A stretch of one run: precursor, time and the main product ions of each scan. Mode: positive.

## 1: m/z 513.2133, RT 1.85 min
250.9835 : 5
457.1554 : 100
460.3897 : 3
478.3997 : 4
496.4072 : 7
513.2142 : 52

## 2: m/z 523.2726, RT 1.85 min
59.0634 : 4
104.1077 : 22
105.1113 : 6
124.9998 : 6
184.0734 : 100
185.0767 : 28
340.2951 : 6
505.3510 : 64
521.6928 : 5
523.2663 : 13

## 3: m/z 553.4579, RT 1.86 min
59.0642 : 16
333.1210 : 2
337.2037 : 2
465.2303 : 3
493.3023 : 5
493.3564 : 6
518.4530 : 3
535.4314 : 2
536.3951 : 5
553.4623 : 100

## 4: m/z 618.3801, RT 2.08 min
88.1128 : 37
531.2758 : 3
616.4097 : 1
618.3796 : 100

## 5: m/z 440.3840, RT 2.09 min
89.0588 : 6
133.0862 : 9
134.0882 : 4
239.1495 : 18
240.1517 : 27
241.1530 : 29
387.3254 : 13
405.3352 : 10
423.3601 : 42
440.3847 : 100

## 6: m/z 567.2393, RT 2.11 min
59.0620 : 13
319.1890 : 3
507.3438 : 3
509.3935 : 5
526.2290 : 3
531.4438 : 7
549.4468 : 7
549.4792 : 3
550.4474 : 2
567.2382 : 100

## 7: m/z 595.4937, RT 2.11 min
317.1170 : 15
391.3629 : 15
405.3767 : 26
435.3491 : 15
447.3789 : 10
559.4776 : 47
560.4810 : 30
577.4828 : 100
578.4859 : 13
595.4853 : 79

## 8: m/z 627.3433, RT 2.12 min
97.0759 : 34
139.0532 : 1
139.1214 : 4
554.2178 : 2
567.2708 : 1
567.3128 : 1
591.4221 : 1
592.4775 : 3
610.5054 : 1
627.3464 : 100

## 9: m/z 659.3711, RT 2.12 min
87.0545 : 12
128.1176 : 2
129.1017 : 58
339.2361 : 2
460.2840 : 1
553.2438 : 4
553.2573 : 3
599.3239 : 6
659.3690 : 100

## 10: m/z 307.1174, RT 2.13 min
85.0328 : 24
133.0567 : 15
133.0690 : 100
139.0373 : 91
181.0824 : 9
290.2796 : 82

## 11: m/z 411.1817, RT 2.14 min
133.0655 : 44
243.0983 : 4
277.1126 : 6
296.1805 : 8
304.6942 : 6
393.2581 : 5
393.3219 : 5
393.3535 : 5
394.3672 : 5
411.1820 : 100

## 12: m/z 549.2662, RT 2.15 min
119.0854 : 39
120.0882 : 17
133.0641 : 10
263.1277 : 12
264.1310 : 10
397.2007 : 7
398.2047 : 17
412.1831 : 10
489.2179 : 10
532.2783 : 100

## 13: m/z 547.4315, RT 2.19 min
59.0623 : 70
146.9819 : 17
342.3088 : 26
433.3337 : 11
487.2909 : 22
488.2837 : 82
511.4126 : 7
529.4269 : 22
531.2741 : 26
547.4355 : 100

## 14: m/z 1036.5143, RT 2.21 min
119.0855 : 4
307.1194 : 3
397.2005 : 7
489.2112 : 2
506.3756 : 4
531.2762 : 100
546.3593 : 3
547.2753 : 5
548.3026 : 49
1036.5166 : 80

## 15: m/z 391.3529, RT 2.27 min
59.0627 : 11
71.0878 : 2
121.0276 : 2
149.0236 : 100
167.0344 : 13
261.1456 : 3
279.1585 : 12
391.3576 : 48

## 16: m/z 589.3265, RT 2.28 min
59.0626 : 11
282.2513 : 1
311.2531 : 1
531.2744 : 1
589.3286 : 100

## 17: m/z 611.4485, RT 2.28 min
279.2357 : 12
280.2362 : 21
295.1961 : 69
404.3648 : 14
524.3747 : 27
551.4354 : 86
558.4577 : 22
558.4778 : 15
576.4729 : 100
594.4844 : 84

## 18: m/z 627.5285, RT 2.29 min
59.0634 : 8
97.0783 : 4
371.2357 : 3
525.3912 : 4
567.3198 : 3
567.4061 : 2
574.4811 : 3
592.4861 : 6
610.2485 : 5
627.5282 : 100

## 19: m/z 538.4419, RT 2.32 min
379.2882 : 12
405.3760 : 16
457.3987 : 13
485.4066 : 20
503.4011 : 23
503.4190 : 54
521.4224 : 100
521.4491 : 18
530.3984 : 20
538.4490 : 54

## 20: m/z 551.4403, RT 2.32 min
59.0636 : 7
119.0857 : 14
120.0889 : 12
184.0751 : 13
295.1960 : 23
298.1484 : 7
533.4501 : 23
534.2881 : 58
534.3115 : 15
551.4410 : 100

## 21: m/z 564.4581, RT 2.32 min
104.1070 : 29
433.3281 : 7
493.4024 : 13
505.2554 : 100
511.4236 : 13
523.1915 : 13
529.4097 : 19
529.4327 : 44
546.3384 : 9
547.4430 : 74

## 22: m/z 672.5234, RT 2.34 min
89.0607 : 1
133.0874 : 3
177.1148 : 2
415.2546 : 1
459.2801 : 11
465.2391 : 2
568.3289 : 2
613.3472 : 3
655.5010 : 6
672.5279 : 100

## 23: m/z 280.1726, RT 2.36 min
121.0281 : 5
122.0322 : 4
149.0228 : 100
150.0259 : 99
205.0849 : 7
206.0879 : 22

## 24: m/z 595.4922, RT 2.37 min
279.2325 : 6
317.1159 : 10
391.3568 : 13
405.3757 : 9
435.3507 : 14
559.4742 : 41
560.4787 : 9
577.4791 : 95
578.4813 : 6
595.4886 : 100

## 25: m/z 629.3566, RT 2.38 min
89.0615 : 11
133.0863 : 22
177.1129 : 11
415.2528 : 58
416.2598 : 54
466.2481 : 11
488.2873 : 26
547.3571 : 74
612.4741 : 34
629.3624 : 100

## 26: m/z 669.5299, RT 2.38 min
139.1201 : 6
391.3152 : 14
546.3588 : 12
609.3040 : 6
609.4693 : 21
609.4908 : 10
633.4348 : 12
639.2686 : 5
652.3409 : 37
669.5336 : 100

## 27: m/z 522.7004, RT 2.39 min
59.0592 : 15
104.1059 : 18
184.0709 : 100
459.2146 : 24
468.3874 : 21
486.4047 : 20
501.3011 : 22
504.3407 : 36
504.4099 : 38
505.4222 : 35

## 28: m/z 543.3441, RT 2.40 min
104.1070 : 4
162.9455 : 2
341.3066 : 2
447.2175 : 1
459.2273 : 2
490.4304 : 2
506.3021 : 2
506.3617 : 10
513.8082 : 5
543.3461 : 100

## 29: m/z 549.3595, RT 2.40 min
119.0853 : 14
120.0882 : 6
133.0629 : 4
397.2093 : 3
398.2068 : 8
412.1837 : 5
489.2907 : 6
490.2891 : 20
532.2744 : 100
549.3627 : 95

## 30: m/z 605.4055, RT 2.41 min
301.1394 : 13
321.2211 : 2
322.2121 : 3
327.2277 : 22
342.2987 : 1
434.2698 : 1
488.2893 : 2
547.3525 : 2
547.3704 : 2
605.3976 : 100

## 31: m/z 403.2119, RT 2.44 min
59.0605 : 2
321.2115 : 96
339.2337 : 5
343.2018 : 18
362.2405 : 11
385.3290 : 2
403.2151 : 100

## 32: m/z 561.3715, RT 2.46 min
59.0623 : 2
279.2343 : 1
501.3341 : 1
543.3503 : 1
543.4077 : 1
543.4730 : 2
543.4918 : 1
544.4618 : 1
559.5901 : 1
561.3785 : 100

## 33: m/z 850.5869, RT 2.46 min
465.2370 : 11
487.2801 : 11
524.3856 : 1
546.3537 : 42
568.3345 : 3
568.3569 : 1
850.5909 : 100

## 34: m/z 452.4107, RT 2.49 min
89.0610 : 12
133.0860 : 21
151.0948 : 2
177.1122 : 6
195.1219 : 3
239.1494 : 100
435.3691 : 49

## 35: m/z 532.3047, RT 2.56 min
119.0853 : 100
120.0885 : 38
133.0650 : 20
134.0680 : 7
263.1280 : 12
264.1318 : 11
307.1172 : 10
397.2026 : 8
398.2049 : 24
412.1854 : 17

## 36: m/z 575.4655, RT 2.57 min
149.0227 : 7
279.1631 : 5
280.1638 : 12
389.3447 : 5
403.3586 : 9
461.3693 : 13
475.3821 : 5
539.4564 : 6
557.4570 : 38
575.4691 : 100

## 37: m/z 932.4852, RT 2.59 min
581.2456 : 10
637.3076 : 100
654.3342 : 54
932.4911 : 12

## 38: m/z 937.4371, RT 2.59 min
301.1419 : 35
659.2897 : 93
937.4454 : 100

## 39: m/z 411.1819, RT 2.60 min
133.0632 : 37
197.1286 : 7
213.0871 : 6
309.2145 : 12
310.2174 : 8
351.3209 : 8
370.2282 : 30
393.3324 : 20
394.3483 : 21
411.1810 : 100

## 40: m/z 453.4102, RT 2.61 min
59.0601 : 3
89.0630 : 12
90.0639 : 5
133.0852 : 19
177.1090 : 8
239.1506 : 58
240.1531 : 43
417.3714 : 12
435.3824 : 16
436.3706 : 100

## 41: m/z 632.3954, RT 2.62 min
101.1085 : 5
102.1280 : 19
281.2462 : 2
299.2517 : 2
321.2194 : 4
469.3641 : 6
531.2790 : 7
533.2833 : 4
597.3849 : 4
632.3987 : 100

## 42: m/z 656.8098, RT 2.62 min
525.1812 : 6
527.1910 : 8
581.2395 : 31
582.2491 : 8
583.2504 : 37
637.3072 : 88
639.3156 : 100
640.3170 : 10
654.3371 : 15
656.8113 : 30

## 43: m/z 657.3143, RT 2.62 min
527.1870 : 3
528.1929 : 4
581.2474 : 5
582.2476 : 5
583.2510 : 10
584.2527 : 26
637.3049 : 15
638.3099 : 16
639.3123 : 5
640.3171 : 100

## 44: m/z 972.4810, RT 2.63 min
581.2449 : 13
637.3076 : 100
638.3141 : 7
654.3348 : 34
972.4852 : 31

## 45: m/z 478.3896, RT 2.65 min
88.1130 : 100
167.9918 : 11
227.1736 : 8
415.3640 : 26
443.3607 : 19
460.1858 : 14
460.2873 : 11
460.3751 : 22
460.4129 : 7
461.2024 : 22

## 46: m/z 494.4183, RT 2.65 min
277.2189 : 5
417.3667 : 8
435.2781 : 5
441.3767 : 49
458.3767 : 8
459.3835 : 38
459.4161 : 4
476.2326 : 15
477.3969 : 100
494.4192 : 50

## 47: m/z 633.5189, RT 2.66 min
59.0624 : 11
102.1269 : 5
103.0878 : 4
353.2009 : 5
355.2167 : 4
571.1826 : 2
597.4264 : 2
616.1830 : 4
631.4560 : 2
633.5213 : 100

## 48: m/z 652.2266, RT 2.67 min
184.0756 : 4
635.2886 : 100
637.3142 : 3

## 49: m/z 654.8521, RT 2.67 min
337.0240 : 5
393.0878 : 4
469.1208 : 3
525.1811 : 14
526.1851 : 3
581.2449 : 48
582.2490 : 15
637.3077 : 100
638.3123 : 48

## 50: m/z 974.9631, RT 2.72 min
393.0775 : 10
531.2838 : 77
637.2865 : 45
637.3235 : 54
654.3469 : 26
659.2922 : 99
660.2841 : 26
915.3617 : 26
945.4022 : 24
974.9725 : 100

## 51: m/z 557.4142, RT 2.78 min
89.0636 : 2
133.0841 : 5
177.1119 : 5
221.1413 : 3
484.1952 : 3
521.4337 : 3
539.4573 : 3
540.2530 : 4
548.8998 : 26
557.4167 : 100

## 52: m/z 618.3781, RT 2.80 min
88.1124 : 27
119.0854 : 1
337.2350 : 3
338.2379 : 3
339.2498 : 3
340.2568 : 3
531.2704 : 4
618.3744 : 100

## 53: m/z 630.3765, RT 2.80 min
100.1110 : 9
119.0854 : 6
133.0650 : 2
263.1252 : 4
397.2067 : 6
531.2725 : 43
589.4328 : 3
595.4763 : 2
613.4919 : 2
630.3831 : 100

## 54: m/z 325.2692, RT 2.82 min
59.0616 : 2
83.0844 : 2
121.1021 : 1
149.0245 : 3
150.0241 : 5
163.1443 : 2
280.1481 : 5
280.1751 : 2
284.2914 : 3
325.2718 : 100

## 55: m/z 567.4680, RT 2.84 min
277.2222 : 16
280.2330 : 17
294.2594 : 17
466.3294 : 32
489.4320 : 22
514.4402 : 45
531.4436 : 38
532.4363 : 80
549.4585 : 39
550.4583 : 100

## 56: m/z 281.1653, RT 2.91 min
121.0280 : 3
122.0302 : 5
123.0334 : 3
149.0226 : 61
150.0257 : 82
151.0271 : 100
205.0826 : 3
206.0912 : 7
207.0918 : 17
281.1650 : 31

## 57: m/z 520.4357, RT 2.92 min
223.1712 : 14
239.1571 : 9
240.1621 : 6
279.2310 : 12
293.2379 : 7
449.3904 : 6
467.3941 : 25
485.4175 : 10
503.3159 : 26
503.4139 : 100

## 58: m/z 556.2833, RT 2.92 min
107.0494 : 3
159.0782 : 14
175.0148 : 3
231.0784 : 5
355.0716 : 2
357.0618 : 4
373.1018 : 7
483.1932 : 11
539.2562 : 100
556.2760 : 14

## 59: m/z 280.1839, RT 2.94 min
121.0283 : 5
122.0324 : 4
149.0234 : 97
150.0265 : 100
205.0863 : 6
206.0893 : 16

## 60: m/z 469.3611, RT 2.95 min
133.0845 : 8
177.1104 : 8
340.2070 : 9
406.3730 : 8
416.3646 : 11
434.3643 : 20
452.3797 : 12
459.2757 : 6
460.8501 : 57
469.3627 : 100

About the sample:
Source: Homo sapiens
Material: plasma
Clinical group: pre-diabetic
Neuropathy: absent
Method: reversed-phase LC-MS positive mode QTOF
Data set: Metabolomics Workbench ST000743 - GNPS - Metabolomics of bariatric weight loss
